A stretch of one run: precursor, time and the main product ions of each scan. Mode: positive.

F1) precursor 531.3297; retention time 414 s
strong (>30%): 441.2995 442.3013
medium (5-30%): 529.3810
weak (<5%): 109.1005 135.1154 165.0879 187.0668 187.1195 221.0391 224.1748 226.1467 234.1199 235.1421 267.1808 283.2691 330.1963 359.0319 505.2723

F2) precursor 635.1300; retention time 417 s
strong (>30%): 635.1311
medium (5-30%): 268.1554 405.3015 631.4087 633.4032
weak (<5%): 111.1158 130.0890 154.1247 184.8986 197.0149 197.0801 197.1476 215.1879 232.0645 273.1732 357.1630 469.3888 632.3922

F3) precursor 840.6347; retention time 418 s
strong (>30%): 396.3281 414.3386 432.3497
medium (5-30%): 159.1186 337.2595 338.2613 355.2698 384.3301 397.3334 415.3367 433.3533 786.5964 804.6277 805.6359 806.6218 836.5650 837.2509 840.6323

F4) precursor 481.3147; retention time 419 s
strong (>30%): 419.2825 421.2933 479.3018 481.3134
medium (5-30%): 97.1000 113.1009 159.0612 283.2599 293.1440 321.2443 365.2682 366.2747 420.2855 422.2997 423.3048
weak (<5%): 85.0973 161.1305 254.1998

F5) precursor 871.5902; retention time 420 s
strong (>30%): 355.2665 373.2758
medium (5-30%): 161.1334 337.2539 356.2715 357.2704 374.2809 827.5382
weak (<5%): 159.1175 173.1337 195.1423 319.2458 320.2409 345.2800 391.2833 745.5313 746.5388 828.5451

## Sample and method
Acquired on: maXis
Study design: Synthetic mixtures of conjugated bile acids were made by coupling bile acids with amino acids and analysed by LC-MS/MS to build reference spectra. These standards support reverse metabolomics searches of public data. There are no biological groups to compare.
Method: maXis Q-ToF LC-MS/MS
Run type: standard
Material: synthetic conjugated bile acid mixture (bile acids CA, CDCA, DCA, HDCA, UDCA, muricholic acids with amino acids)
Title: Synthetic Conjugated Bile Acid Mixtures qtof
MassIVE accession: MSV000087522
